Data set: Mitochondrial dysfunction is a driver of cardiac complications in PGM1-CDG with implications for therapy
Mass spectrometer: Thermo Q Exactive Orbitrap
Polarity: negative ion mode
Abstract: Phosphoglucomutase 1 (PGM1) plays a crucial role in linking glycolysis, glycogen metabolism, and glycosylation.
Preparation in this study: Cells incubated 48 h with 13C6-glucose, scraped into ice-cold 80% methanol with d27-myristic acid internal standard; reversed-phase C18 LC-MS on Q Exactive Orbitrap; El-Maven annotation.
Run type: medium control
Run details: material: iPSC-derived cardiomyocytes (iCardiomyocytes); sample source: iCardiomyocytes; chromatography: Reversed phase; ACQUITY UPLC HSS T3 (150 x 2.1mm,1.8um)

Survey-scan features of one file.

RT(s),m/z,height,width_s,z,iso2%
1210,115.921,4.0e7,2,-,-
1213,141.092,1.9e7,3,-,-
1215,115.921,3.9e7,8,-,-
1218,141.017,3.9e7,6,-,-
1219,115.921,3.3e7,2,-,-
1223,115.921,4.6e7,15,-,-
1223,116.929,2.3e7,12,-,-
1223,141.092,2.2e7,2,-,-
1223,87.045,2.1e7,6,-,-
1224,87.045,1.9e7,5,-,-
1227,141.017,3.7e7,10,-,-
1228,115.921,4.1e7,2,-,-
1228,116.929,1.9e7,9,-,-
1228,130.944,1.9e7,30,-,-
1230,141.092,2.2e7,8,-,-
1230,87.045,2.1e7,5,-,-
1233,115.921,4.1e7,8,-,-
1233,87.045,2.1e7,2,-,-
1233,159.103,1.5e7,16,-,-
1234,141.092,2.2e7,9,-,-
1238,115.921,3.0e7,2,-,-
1238,159.103,3.6e7,5,-,-
1239,141.017,3.0e7,3,-,-
1241,159.103,6.5e7,3,-,-
1241,141.092,1.9e7,10,-,-
1244,159.103,1.2e8,5,-,-
1244,115.921,3.3e7,10,-,-
1248,159.103,1.5e8,6,-,-
1251,87.045,2.4e7,20,-,-
1253,159.103,1.8e8,7,1,1
1256,87.045,2.3e7,4,-,-
1256,115.921,2.3e7,2,-,-
1256,141.017,1.9e7,8,-,-
1256,160.106,1.4e7,10,-,-
1263,115.921,2.3e7,9,-,-
1263,87.045,2.1e7,5,-,-
1266,159.103,7.5e7,9,-,-
1267,115.921,2.1e7,4,-,-
1268,87.045,2.2e7,7,-,-
1273,87.045,2.2e7,6,-,-
1274,115.921,2.0e7,2,-,-
1274,141.017,1.4e7,4,-,-
1276,87.045,2.1e7,4,-,-
1287,115.921,2.0e7,4,-,-
1289,157.087,1.7e7,5,1,1
1291,159.103,2.5e7,10,-,-
1294,115.921,2.7e7,3,-,-
1294,141.017,2.3e7,3,-,-
1296,115.921,2.6e7,5,-,-
1297,87.045,2.2e7,3,-,-
1301,130.944,1.4e7,25,-,-
1301,159.103,2.3e7,6,-,-
1305,141.017,2.3e7,12,-,-
1306,115.921,2.6e7,3,-,-
1308,115.921,3.1e7,8,-,-
1308,159.103,2.4e7,10,-,-
1308,130.944,1.6e7,21,-,-
1313,87.045,2.3e7,17,-,-
1315,212.129,5.3e7,16,1,1
1319,156.103,2.0e7,9,-,-
1321,288.181,3.1e7,20,1,1
1322,156.103,2.3e7,6,1,-
1324,130.944,1.5e7,2,-,-
1324,141.017,2.4e7,3,-,-
1326,141.017,2.4e7,3,-,-
1327,130.944,1.5e7,7,-,-
1328,141.017,2.6e7,14,-,-
1332,159.103,2.5e7,13,-,-
1337,159.103,2.1e7,9,-,-
1341,130.944,1.5e7,3,-,-
1342,300.254,6.3e7,19,1,1
1344,141.017,2.3e7,2,-,-
1346,159.103,2.3e7,7,-,-
1350,130.944,1.5e7,9,-,-
1352,115.921,2.8e7,4,-,-
1352,141.017,2.5e7,12,-,-
1359,130.944,1.6e7,6,-,-
1361,159.103,1.9e7,3,-,-
1362,209.166,1.5e7,20,1,1
1363,87.045,2.1e7,4,-,-
1365,141.017,2.5e7,12,-,-
1370,141.017,2.5e7,14,-,-
1370,87.045,2.2e7,13,-,-
1371,141.092,1.5e7,12,-,-
1372,130.944,1.4e7,8,-,-
1373,159.103,1.6e7,3,-,-
1377,141.092,1.7e7,9,1,-
1377,159.103,1.5e7,64,-,-
1378,115.921,3.1e7,9,-,-
1381,141.017,2.0e7,2,-,-
1381,228.124,2.6e7,13,1,1
1381,212.075,2.1e7,654,-,-
1381,196.134,2.0e7,8,1,-
1384,212.129,1.5e8,13,1,1
1385,130.944,1.7e7,7,-,-
1385,196.134,1.6e7,4,-,-
1386,212.075,1.8e7,4,-,-
1388,333.091,2.3e7,10,1,4
1391,141.017,2.1e7,7,-,-
1393,128.108,2.5e7,2,-,-
1394,115.921,3.7e7,18,-,-
1394,130.944,1.8e7,5,-,-
1395,226.145,4.9e8,4,-,-
1396,254.139,2.3e7,10,1,1
1396,453.297,1.8e7,10,1,4
1397,227.148,6.6e7,14,1,-
1398,128.108,3.2e7,6,1,-
1398,130.944,1.7e7,7,-,-
1404,130.944,1.5e7,5,1,-
1404,115.921,3.2e7,18,-,-
1408,87.045,2.1e7,10,-,-
1408,130.944,1.5e7,2,-,-
1412,141.017,2.3e7,6,-,-
1414,211.134,2.6e7,18,1,1
1417,141.017,2.4e7,12,-,-
1417,130.944,1.4e7,10,-,-
1420,87.045,2.0e7,5,-,-
1420,115.921,2.8e7,17,-,-
1424,87.045,2.1e7,12,-,-
1424,266.176,1.9e7,14,1,1
1424,156.103,1.8e7,8,-,-
1426,288.181,2.0e7,17,1,-
1426,156.103,1.9e7,13,1,-
1431,141.017,2.5e7,6,-,-
1434,300.254,3.3e7,16,1,-
1435,87.045,1.7e7,3,-,-
1436,141.017,2.6e7,6,-,-
1439,141.017,2.5e7,3,-,-
1439,87.045,2.1e7,10,-,-
1441,115.921,2.9e7,7,-,-
1443,242.140,2.2e8,14,1,1
1443,87.045,2.0e7,5,-,-
1446,141.017,2.5e7,4,-,-
1446,130.944,1.5e7,24,-,-
1447,141.092,1.8e7,6,-,-
1447,284.259,4.4e7,12,1,-
1448,87.045,2.1e7,6,-,-
1449,141.092,2.0e7,9,1,-
1452,269.088,1.6e7,56,1,-
1455,73.029,2.8e7,2,-,-
1456,115.921,3.8e7,13,-,-
1457,226.145,9.3e8,3,-,-
1458,308.147,1.6e7,37,1,-
1459,436.219,1.5e7,15,1,6
1459,73.029,1.1e8,3,1,1
1459,170.119,6.7e7,17,1,-
1460,475.279,4.4e7,14,1,4
1460,453.297,2.6e8,13,1,4
1461,226.145,1.3e9,10,1,1
1461,73.030,1.0e8,2,1,1
1462,73.029,1.0e8,6,-,-
1463,73.030,9.8e7,12,-,-
1464,115.921,3.9e7,7,-,-
1464,437.302,3.5e7,13,1,-
1466,210.150,4.5e8,7,1,-
1466,130.944,2.0e7,38,-,-
1470,87.045,2.2e7,38,-,-
1471,115.921,3.3e7,4,-,-
1471,210.150,4.1e8,12,-,-
1472,284.259,1.8e7,19,1,2
1478,156.103,2.9e7,3,-,-
1480,115.921,3.4e7,6,-,-
1483,141.017,2.3e7,6,-,-
1483,156.103,6.8e7,3,-,-
1486,156.103,6.7e7,5,-,-
1486,115.921,3.8e7,7,-,-
1486,227.129,1.6e7,13,1,-
1487,210.150,1.5e8,32,-,-
1488,87.045,2.1e7,10,-,-
1491,156.103,8.2e7,10,1,-
1493,311.197,1.9e7,12,1,1
1494,130.944,1.9e7,11,-,-
1494,141.017,2.2e7,5,-,-
1495,298.202,2.9e7,15,1,1
1497,141.017,2.2e7,2,-,-
1497,87.045,2.1e7,5,-,-
1499,141.017,2.1e7,12,-,-
1499,87.045,2.1e7,5,-,-
1499,211.153,1.7e7,17,-,-
1501,141.092,1.9e7,3,-,-
1505,280.191,5.3e7,14,1,1
1505,115.921,3.9e7,22,-,-
1505,130.944,1.8e7,6,-,-
1506,141.092,6.8e7,5,-,-
1507,141.092,7.5e7,15,1,-
1510,87.045,2.0e7,7,-,-
1517,156.103,2.4e7,2,-,-
1517,141.017,2.3e7,4,-,-
1518,156.103,2.4e7,35,-,-
1518,141.017,2.3e7,3,-,-
1518,87.045,2.0e7,4,-,-
1521,141.017,2.2e7,7,-,-
1522,425.338,1.4e7,13,1,-
1524,87.045,3.1e7,6,-,-
1526,240.160,1.2e8,12,1,1
1528,87.045,3.5e7,9,-,-
1529,141.017,2.3e7,2,-,-
1533,282.207,3.1e7,26,1,-
1534,342.227,2.8e7,14,1,2
1535,141.017,2.5e7,2,-,-
1537,342.300,1.4e7,14,1,2
1538,115.921,2.5e7,3,-,-
1544,141.017,2.4e7,13,1,-
1544,87.045,2.0e7,8,-,-
1551,87.045,2.1e7,22,-,-
1552,141.017,2.5e7,6,-,-
1552,242.176,1.6e7,14,1,-
1561,141.017,2.4e7,6,-,-
1564,115.921,3.7e7,28,-,-
1564,210.150,3.2e7,33,-,-
1566,385.270,3.2e7,12,1,2
1566,141.017,2.4e7,7,-,-
1566,224.165,7.3e7,14,1,1
1570,115.921,3.2e7,2,-,-
1575,115.921,3.5e7,9,-,-
1577,198.186,3.7e7,11,1,1
1577,141.017,2.3e7,10,-,-
1578,115.921,3.4e7,2,-,-
1578,87.045,2.0e7,3,-,-
1579,293.175,3.7e7,12,1,1
1582,87.045,2.0e7,12,-,-
1585,130.944,1.8e7,96,-,-
1586,343.259,2.0e7,16,1,2
1591,141.017,2.3e7,5,-,-
1591,399.322,2.1e7,17,1,2
1595,87.045,2.0e7,5,-,-
1595,342.227,1.6e7,24,1,-
1595,280.191,4.3e7,18,1,1
1595,115.921,3.5e7,24,-,-
1595,141.017,2.3e7,5,-,-
1597,210.150,2.2e7,30,-,-
1598,353.243,2.2e7,11,1,2
1599,348.264,4.4e7,12,1,2
1606,341.244,2.5e7,14,1,2
1610,141.017,2.2e7,7,-,-
1611,115.921,3.7e7,9,-,-
1611,87.045,2.1e7,18,-,-
1612,115.921,3.1e7,3,-,-
1613,265.228,3.7e7,10,-,-
1614,87.045,2.0e7,4,-,-
1617,115.921,3.5e7,14,-,-
1617,87.045,2.0e7,2,-,-
1619,268.191,1.8e7,18,1,-
1621,367.259,2.4e8,10,1,2
1622,87.045,2.3e7,21,-,-
1624,87.045,2.1e7,2,-,-
1629,141.017,2.0e7,21,-,-
1632,115.921,2.9e7,7,-,-
1632,210.150,1.9e7,144,-,-
1632,326.306,1.1e8,11,1,2
1633,280.191,2.1e7,20,1,2
1637,399.322,3.6e7,16,1,3
1641,115.921,3.3e7,3,-,-
1641,342.227,3.2e7,14,1,2
1644,230.176,3.0e7,11,1,-
1648,115.921,3.5e7,11,-,-
1652,87.045,1.9e7,8,-,-
1655,130.944,1.6e7,4,-,-
1656,141.017,1.9e7,33,-,-
1659,130.944,1.6e7,19,-,-
1661,115.921,3.2e7,10,-,-
1664,326.306,4.2e7,14,1,2
1664,282.207,9.5e7,11,1,1
1666,87.045,2.2e7,26,-,-
1666,312.217,1.8e7,16,1,-
1675,115.921,2.5e7,2,-,-
1677,115.921,3.0e7,4,-,-
1677,130.944,1.6e7,5,-,-
1683,141.017,1.7e7,52,-,-
1685,87.045,2.0e7,6,-,-
1685,130.944,1.6e7,10,-,-
1688,142.124,1.4e7,3,-,-
1689,87.045,2.0e7,4,-,-
1690,248.165,1.5e7,11,1,-
1691,282.207,1.7e8,11,1,1
1691,342.227,7.6e7,11,1,2
1691,115.921,2.9e7,12,-,-
1691,142.124,2.4e7,10,1,-
1696,284.222,3.0e7,16,1,1
1696,344.243,2.2e7,16,1,2
1700,115.921,2.6e7,6,-,-
1704,87.045,2.0e7,6,-,-
1708,115.921,2.8e7,7,-,-
1708,130.944,1.6e7,10,1,-
1709,351.264,1.5e7,12,1,2
1711,115.921,2.6e7,3,-,-
1711,87.045,1.9e7,6,-,-
1713,326.233,1.4e8,13,1,2
1713,115.921,2.9e7,7,-,-
1713,266.212,1.8e7,14,1,-
1716,87.045,1.9e7,7,-,-
1719,130.944,1.6e7,4,-,-
1720,265.148,2.8e7,10,1,4
1724,87.045,1.9e7,6,-,-
1725,130.944,1.5e7,11,-,-
1731,87.045,2.0e7,4,-,-
1733,115.921,2.6e7,3,-,-
1733,297.152,1.5e7,12,1,4
1736,87.045,1.9e7,3,-,-
1742,115.921,2.6e7,7,-,-
1742,87.045,2.0e7,8,-,-
1742,130.944,1.4e7,5,-,-
1746,87.045,2.0e7,5,-,-
1747,130.944,1.4e7,6,-,-
1749,87.045,2.0e7,7,-,-
1753,115.921,2.2e7,3,-,-
1754,328.248,2.7e7,12,1,2
1757,87.045,1.9e7,9,-,-
1758,115.921,2.7e7,5,-,-
1758,130.944,1.7e7,12,-,-
1761,311.168,3.1e7,12,1,4
1763,87.045,1.9e7,9,-,-
1764,115.921,2.2e7,2,-,-
1765,115.921,2.4e7,10,-,-
1772,210.150,1.9e7,14,-,-
1775,222.315,1.7e7,3,1,-
1776,115.921,2.1e7,5,-,-
1777,87.045,1.9e7,6,-,-
1778,115.921,2.2e7,3,-,-
1779,87.045,1.9e7,4,-,-
1782,115.921,2.2e7,5,-,-
1783,87.045,1.9e7,3,-,-
1786,325.183,2.1e7,12,1,2
1787,115.921,2.2e7,5,-,-
1787,87.045,1.8e7,5,-,-
1788,87.045,1.9e7,2,-,-
1788,413.302,1.5e7,10,1,3
1791,115.921,2.2e7,6,-,-
1792,344.243,2.8e7,12,1,-
1794,87.045,1.9e7,7,-,-
1802,115.921,1.9e7,8,-,-
1803,87.045,1.9e7,9,-,-
1807,87.045,1.9e7,10,-,-
1812,115.921,2.0e7,9,-,-
1813,400.306,2.4e7,9,1,3
1817,115.921,1.8e7,5,-,-
1818,87.045,1.8e7,12,-,-
1827,87.045,1.8e7,7,-,-
1839,438.359,1.6e7,10,1,4
1841,212.075,5.3e7,252,-,-
1842,254.371,2.6e8,2,-,-
1843,427.390,1.7e7,12,1,4
1843,115.921,1.9e7,10,-,-
1844,87.045,1.9e7,25,-,-
1845,254.371,1.6e9,3,1,-
1845,130.944,1.4e7,18,-,-
1846,253.365,4.8e8,3,-,-
1846,251.352,1.6e7,2,-,-
1847,115.921,2.6e7,4,-,-
1847,473.282,1.6e7,7,1,4
1848,254.370,2.6e9,8,1,1
1848,509.749,1.7e8,8,1,4
1848,508.743,9.6e7,8,-,-
1848,314.391,3.3e7,11,1,-
1848,586.646,1.4e7,15,1,7
1848,253.365,7.6e8,5,-,-
1848,252.358,1.5e8,11,-,-
1848,251.352,3.5e7,10,-,-
1848,507.737,3.0e7,9,-,-
1851,115.921,2.2e7,5,-,-
1854,115.921,2.3e7,5,-,-
1858,115.921,2.0e7,3,-,-
1861,115.921,2.0e7,3,-,-
1862,87.045,1.8e7,7,-,-
1864,87.045,1.8e7,4,-,-
1865,438.359,3.8e7,11,1,4
1865,115.921,1.9e7,2,-,-
1869,115.921,1.9e7,9,-,-
1869,87.045,1.8e7,8,-,-
1870,427.390,2.3e7,10,1,3
1872,115.921,1.9e7,6,-,-
1874,87.045,1.8e7,6,-,-
1878,115.921,2.3e7,6,-,-
1889,87.045,1.8e7,15,-,-
1889,115.921,1.5e7,2,-,-
1893,212.075,5.9e7,72,-,-
1894,87.045,1.7e7,10,-,-
1897,279.232,1.8e7,9,1,1
1905,87.045,1.8e7,19,-,-
1914,115.921,1.9e7,9,-,-
1918,391.288,2.3e7,263,1,3
1923,115.921,1.7e7,3,-,-
1924,256.236,1.7e7,3,1,-
1925,115.921,1.9e7,8,-,-
1926,87.045,1.7e7,5,-,-
1926,255.233,1.3e8,8,1,1
1926,212.075,6.2e7,13,1,-
1930,87.045,1.7e7,9,-,-
1934,115.921,1.8e7,10,-,-
1936,87.045,1.7e7,5,-,-
1946,281.248,1.5e7,13,1,2
1952,87.045,1.7e7,16,-,-
1955,87.045,1.6e7,4,-,-
1982,115.921,1.4e7,6,-,-
2001,115.921,1.5e7,2,-,-
2015,115.921,1.5e7,9,-,-
2020,212.075,6.9e7,136,-,-
2021,283.264,3.5e7,14,1,2
2021,115.921,1.6e7,6,-,-
2036,87.045,1.6e7,2,-,-
